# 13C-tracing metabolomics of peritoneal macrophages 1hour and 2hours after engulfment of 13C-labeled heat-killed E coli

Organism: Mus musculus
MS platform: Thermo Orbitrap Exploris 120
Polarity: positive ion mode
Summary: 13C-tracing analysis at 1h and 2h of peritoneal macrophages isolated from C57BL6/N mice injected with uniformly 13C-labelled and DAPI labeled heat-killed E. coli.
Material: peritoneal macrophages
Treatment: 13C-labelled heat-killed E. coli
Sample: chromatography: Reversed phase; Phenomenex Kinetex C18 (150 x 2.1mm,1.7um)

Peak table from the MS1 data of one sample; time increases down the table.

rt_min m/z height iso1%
0.61 207.014 2.3e5 -
0.61 182.902 2.2e5 -
0.61 215.965 2.1e5 -
0.61 274.990 2.0e5 -
0.61 220.093 1.9e5 -
0.61 305.949 1.9e5 -
0.61 163.071 1.6e5 -
0.61 269.973 1.5e5 -
0.61 124.938 1.5e5 -
0.61 327.931 1.3e5 -
0.61 280.847 1.2e6 -
0.61 90.055 1.1e6 -
0.61 169.058 1.1e6 -
0.61 260.172 9.5e5 -
0.61 227.944 8.7e5 -
0.61 274.187 6.5e5 -
0.61 347.903 4.5e5 -
0.61 342.847 4.0e5 -
0.61 345.859 3.9e5 -
0.61 343.862 3.8e5 -
0.61 284.889 3.6e5 -
0.61 229.942 3.0e5 -
0.61 234.108 2.8e5 -
0.61 325.005 2.8e5 -
0.61 301.877 2.5e5 -
0.61 193.983 2.5e5 -
0.61 330.753 2.3e5 -
0.61 316.776 2.2e5 -
0.61 346.987 1.7e5 -
0.61 401.820 1.7e5 -
0.61 313.941 1.7e5 -
0.61 390.709 1.7e5 -
0.61 150.000 1.6e5 -
0.61 430.697 1.6e5 -
0.61 432.694 1.6e5 -
0.61 448.668 1.4e5 -
0.61 349.900 1.4e5 -
0.61 311.927 1.4e5 -
0.61 386.715 1.2e5 -
0.61 137.597 1.1e5 -
0.61 328.756 1.0e5 -
0.61 156.027 8.8e4 -
0.61 399.144 8.6e4 -
0.61 439.909 7.7e4 -
0.62 105.111 7.1e5 -
0.62 142.026 5.5e5 -
0.62 305.919 4.1e5 -
0.62 316.982 3.9e5 -
0.62 278.881 3.8e5 -
0.62 207.097 3.3e5 -
0.62 409.904 2.9e5 -
0.62 164.029 2.7e5 -
0.62 361.003 2.0e5 -
0.62 253.008 2.0e5 -
0.62 229.080 1.7e5 -
0.62 436.941 1.7e5 -
0.62 363.877 1.6e5 -
0.62 425.878 1.3e5 -
0.62 119.085 1.3e5 -
0.62 387.921 1.2e5 -
0.62 421.836 8.7e4 -
0.62 160.097 8.6e4 -
0.62 130.050 1.1e6 -
0.62 214.006 9.1e5 -
0.62 120.066 8.5e5 -
0.62 311.983 7.5e5 -
0.62 333.965 4.8e5 -
0.62 271.965 4.8e5 -
0.62 207.998 4.3e5 -
0.62 290.001 3.3e5 -
0.62 229.980 3.2e5 -
0.62 339.021 3.0e5 -
0.62 102.055 2.6e5 -
0.62 382.866 2.4e5 -
0.62 214.051 2.2e5 -
0.62 327.957 2.1e5 -
0.62 249.983 2.1e5 -
0.62 287.939 1.9e5 -
0.62 349.939 1.8e5 -
0.62 273.962 1.7e5 -
0.62 317.039 1.5e5 -
0.62 152.032 1.4e5 -
0.62 391.924 1.4e5 -
0.62 431.942 1.3e5 -
0.62 453.924 1.2e5 -
0.62 458.980 1.2e5 -
0.62 176.103 1.1e5 -
0.62 389.879 9.4e4 -
0.62 262.907 1.1e6 -
0.62 212.043 8.4e5 -
0.62 326.108 7.9e5 11
0.62 370.072 7.0e5 14
0.62 177.087 5.0e5 -
0.62 279.191 4.7e5 -
0.62 324.059 4.7e5 -
0.62 290.087 3.2e5 -
0.62 320.865 3.1e5 -
0.62 308.097 2.6e5 -
0.62 199.069 2.3e5 -
0.62 248.197 2.2e5 -
